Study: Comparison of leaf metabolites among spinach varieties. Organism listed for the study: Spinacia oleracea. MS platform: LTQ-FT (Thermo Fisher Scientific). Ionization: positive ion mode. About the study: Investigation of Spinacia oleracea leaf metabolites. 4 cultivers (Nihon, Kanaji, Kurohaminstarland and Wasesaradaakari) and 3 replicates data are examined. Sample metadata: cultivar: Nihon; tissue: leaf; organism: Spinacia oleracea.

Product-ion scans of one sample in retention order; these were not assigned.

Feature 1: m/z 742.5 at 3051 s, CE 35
Mz = { 601.4 };
i = { 100 };

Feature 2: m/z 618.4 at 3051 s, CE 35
Mz = { 221.1, 225.1, 299.2, 352.3, 525.3, 526.3, 538.3, 582.5, 599.4, 600.5 };
i = { 28, 11, 8, 48, 85, 100, 53, 12, 46, 48 };

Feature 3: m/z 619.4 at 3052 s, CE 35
Mz = { 352.2, 353.3, 407.1, 525.8, 526.5, 527.3, 539.3, 583.3, 600.5, 601.4 };
i = { 37, 18, 20, 23, 46, 48, 37, 31, 55, 100 };

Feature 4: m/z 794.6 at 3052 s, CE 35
Mz = { 337.2, 519.2, 531.2, 553.6, 597.0, 597.8, 615.4, 723.4, 759.1, 765.7 };
i = { 9, 7, 8, 34, 10, 6, 100, 5, 8, 5 };

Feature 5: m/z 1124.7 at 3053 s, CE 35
Mz = { 995.7, 1065.7, 1066.6, 1105.8, 1106.7 };
i = { 6, 28, 100, 6, 26 };

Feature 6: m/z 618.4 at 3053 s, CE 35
Mz = { 221.1, 299.3, 352.3, 472.3, 525.3, 526.4, 538.3, 582.3, 599.4, 600.4 };
i = { 19, 9, 49, 9, 56, 100, 58, 9, 39, 42 };

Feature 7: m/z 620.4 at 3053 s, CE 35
Mz = { 301.4, 353.3, 409.2, 528.3, 540.4, 561.1, 584.4, 593.4, 601.7, 602.4 };
i = { 13, 14, 44, 26, 22, 51, 36, 21, 19, 100 };

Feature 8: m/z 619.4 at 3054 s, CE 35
Mz = { 221.2, 352.2, 353.3, 525.4, 526.3, 527.3, 539.4, 583.3, 600.6, 601.3 };
i = { 23, 35, 24, 18, 37, 41, 41, 35, 39, 100 };

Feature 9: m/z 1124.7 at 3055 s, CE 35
Mz = { 995.6, 1065.7, 1066.6, 1096.5, 1105.9, 1106.6 };
i = { 7, 22, 100, 4, 5, 24 };

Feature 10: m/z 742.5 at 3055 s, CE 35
Mz = { 601.4 };
i = { 100 };

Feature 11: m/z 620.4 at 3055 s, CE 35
Mz = { 354.4, 393.8, 409.3, 510.3, 540.4, 561.3, 584.4, 593.4, 601.8, 602.4 };
i = { 18, 22, 64, 21, 19, 53, 29, 21, 50, 100 };

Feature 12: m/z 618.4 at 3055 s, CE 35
Mz = { 221.1, 325.2, 352.3, 365.2, 391.2, 525.5, 526.4, 538.3, 599.4, 600.4 };
i = { 23, 10, 54, 13, 13, 45, 100, 67, 26, 48 };

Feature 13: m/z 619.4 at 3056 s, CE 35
Mz = { 221.3, 352.2, 353.3, 526.4, 527.4, 538.5, 539.4, 583.2, 600.5, 601.4 };
i = { 26, 36, 24, 32, 35, 25, 47, 35, 22, 100 };

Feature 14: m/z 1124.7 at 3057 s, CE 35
Mz = { 995.7, 1038.6, 1066.5, 1096.7, 1106.6 };
i = { 6, 4, 100, 4, 25 };

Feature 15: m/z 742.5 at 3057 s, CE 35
Mz = { 601.4 };
i = { 100 };

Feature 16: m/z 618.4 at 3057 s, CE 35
Mz = { 209.2, 221.3, 352.3, 472.3, 525.3, 526.4, 538.2, 582.4, 599.3, 600.3 };
i = { 10, 18, 55, 15, 25, 100, 85, 9, 15, 59 };

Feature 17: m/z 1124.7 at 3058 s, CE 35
Mz = { 995.6, 1066.6, 1106.6 };
i = { 5, 100, 24 };

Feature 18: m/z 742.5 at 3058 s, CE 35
Mz = { 601.4 };
i = { 100 };

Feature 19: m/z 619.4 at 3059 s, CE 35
Mz = { 352.3, 353.2, 407.0, 526.4, 527.3, 539.5, 583.4, 587.2, 600.7, 601.4 };
i = { 27, 23, 24, 21, 28, 45, 40, 22, 42, 100 };

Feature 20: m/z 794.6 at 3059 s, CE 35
Mz = { 421.4, 461.3, 488.6, 541.2, 554.5, 615.4, 736.3, 758.6, 776.6, 778.8 };
i = { 17, 15, 24, 25, 54, 100, 28, 33, 24, 16 };

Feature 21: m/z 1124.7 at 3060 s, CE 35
Mz = { 995.6, 1066.5, 1106.5 };
i = { 7, 100, 24 };

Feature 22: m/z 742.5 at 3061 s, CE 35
Mz = { 601.4 };
i = { 100 };

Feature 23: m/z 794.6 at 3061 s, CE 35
Mz = { 429.1, 477.6, 538.6, 554.3, 597.3, 615.4, 653.3, 715.3, 737.1, 749.8 };
i = { 11, 14, 9, 12, 28, 100, 9, 19, 11, 12 };

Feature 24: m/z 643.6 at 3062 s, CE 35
Mz = { 399.2, 431.2, 432.3, 450.2, 478.2, 520.4, 611.2, 615.5, 625.3, 626.3 };
i = { 6, 30, 4, 5, 15, 7, 8, 8, 100, 14 };

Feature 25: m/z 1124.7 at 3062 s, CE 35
Mz = { 995.6, 1038.6, 1066.0, 1066.7, 1096.7, 1106.6 };
i = { 7, 4, 23, 100, 5, 32 };

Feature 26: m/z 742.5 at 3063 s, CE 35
Mz = { 601.4 };
i = { 100 };

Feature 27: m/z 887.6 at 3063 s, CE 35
Mz = { 531.4, 548.2, 549.3, 591.3, 607.3, 608.4, 609.4, 859.6, 869.3 };
i = { 5, 8, 8, 100, 4, 19, 45, 6, 30 };

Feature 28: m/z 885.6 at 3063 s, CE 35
Mz = { 547.2, 579.2, 607.2, 857.5 };
i = { 60, 6, 100, 18 };

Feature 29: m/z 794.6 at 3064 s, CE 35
Mz = { 275.3, 360.2, 517.5, 608.7, 615.3, 633.5, 764.2, 765.5, 776.6, 780.4 };
i = { 27, 13, 22, 17, 100, 13, 14, 18, 29, 21 };

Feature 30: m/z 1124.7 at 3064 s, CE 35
Mz = { 995.6, 1066.6, 1106.6 };
i = { 7, 100, 22 };

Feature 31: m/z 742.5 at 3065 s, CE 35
Mz = { 601.4 };
i = { 100 };

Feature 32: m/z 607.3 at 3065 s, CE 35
Mz = { 395.2, 547.2, 548.3, 575.2 };
i = { 19, 100, 15, 7 };

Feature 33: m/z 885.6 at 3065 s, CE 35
Mz = { 547.3, 579.2, 607.2, 857.5 };
i = { 56, 5, 100, 20 };

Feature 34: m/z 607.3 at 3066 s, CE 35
Mz = { 395.2, 547.2, 548.3, 575.2 };
i = { 16, 100, 14, 7 };

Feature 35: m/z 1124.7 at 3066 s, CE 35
Mz = { 995.6, 1066.5, 1106.6 };
i = { 6, 100, 25 };

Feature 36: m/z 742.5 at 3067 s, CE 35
Mz = { 601.4 };
i = { 100 };

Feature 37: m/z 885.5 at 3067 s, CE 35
Mz = { 547.2, 579.2, 607.2, 857.6 };
i = { 57, 4, 100, 18 };

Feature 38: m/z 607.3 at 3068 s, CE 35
Mz = { 395.2, 547.3, 548.3, 575.3 };
i = { 15, 100, 13, 7 };

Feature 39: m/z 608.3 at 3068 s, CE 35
Mz = { 395.2, 396.2, 547.3, 548.3, 549.3, 575.3, 576.2 };
i = { 8, 5, 100, 81, 5, 6, 5 };

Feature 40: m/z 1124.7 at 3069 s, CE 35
Mz = { 995.7, 1038.7, 1065.8, 1066.6, 1105.8, 1106.6 };
i = { 8, 5, 39, 100, 8, 25 };

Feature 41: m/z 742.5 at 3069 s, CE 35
Mz = { 601.4 };
i = { 100 };

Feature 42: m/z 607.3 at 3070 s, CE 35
Mz = { 395.2, 547.3, 548.4, 575.2 };
i = { 5, 100, 15, 6 };

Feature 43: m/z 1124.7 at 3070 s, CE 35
Mz = { 995.6, 1038.6, 1066.0, 1066.7, 1096.6, 1106.6 };
i = { 6, 5, 24, 100, 4, 31 };

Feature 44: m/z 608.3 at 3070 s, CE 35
Mz = { 395.2, 547.3, 548.3, 549.3, 575.3, 576.3 };
i = { 5, 100, 79, 5, 7, 5 };

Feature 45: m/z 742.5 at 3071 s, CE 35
Mz = { 601.4 };
i = { 100 };

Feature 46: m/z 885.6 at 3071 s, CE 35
Mz = { 531.2, 548.2, 549.2, 591.2, 607.2, 608.2, 609.2, 859.6, 869.3 };
i = { 6, 9, 7, 100, 6, 16, 53, 6, 28 };

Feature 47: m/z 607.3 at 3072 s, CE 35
Mz = { 395.2, 547.3, 548.4, 575.3 };
i = { 4, 100, 16, 5 };

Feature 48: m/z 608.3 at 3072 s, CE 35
Mz = { 547.3, 548.3, 549.2, 576.3 };
i = { 37, 100, 7, 6 };

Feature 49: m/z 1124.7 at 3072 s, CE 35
Mz = { 995.6, 1038.6, 1066.0, 1066.6, 1096.7, 1106.6 };
i = { 8, 4, 19, 100, 4, 27 };

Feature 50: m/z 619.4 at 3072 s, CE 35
Mz = { 347.1, 352.2, 353.2, 407.3, 526.4, 527.3, 539.4, 583.4, 600.8, 601.5 };
i = { 24, 36, 44, 21, 33, 60, 100, 50, 34, 75 };

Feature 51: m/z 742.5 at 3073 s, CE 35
Mz = { 601.4 };
i = { 100 };

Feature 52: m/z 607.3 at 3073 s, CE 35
Mz = { 547.3, 548.3, 575.2 };
i = { 100, 15, 5 };

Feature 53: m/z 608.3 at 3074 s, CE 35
Mz = { 547.4, 548.3, 549.3, 576.3 };
i = { 32, 100, 8, 8 };

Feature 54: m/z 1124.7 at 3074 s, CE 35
Mz = { 995.6, 1065.7, 1066.6, 1105.7, 1106.6 };
i = { 8, 53, 100, 9, 27 };

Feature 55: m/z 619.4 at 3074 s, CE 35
Mz = { 352.3, 353.4, 407.2, 526.4, 527.5, 538.5, 539.4, 559.3, 583.4, 601.3 };
i = { 23, 34, 24, 22, 69, 17, 56, 22, 21, 100 };

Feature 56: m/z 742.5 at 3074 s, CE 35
Mz = { 601.4 };
i = { 100 };

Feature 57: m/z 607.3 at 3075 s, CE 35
Mz = { 547.3, 548.3, 575.2 };
i = { 100, 15, 5 };

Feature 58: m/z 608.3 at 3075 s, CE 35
Mz = { 547.4, 548.3, 549.3, 576.2 };
i = { 51, 100, 10, 6 };

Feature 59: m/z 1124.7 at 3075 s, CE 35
Mz = { 995.6, 1038.6, 1066.1, 1066.7, 1096.8, 1106.6 };
i = { 7, 5, 27, 100, 4, 31 };

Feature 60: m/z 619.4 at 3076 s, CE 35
Mz = { 352.2, 353.2, 407.2, 526.5, 527.5, 538.4, 539.3, 583.3, 600.9, 601.5 };
i = { 28, 30, 45, 40, 72, 34, 79, 25, 29, 100 };
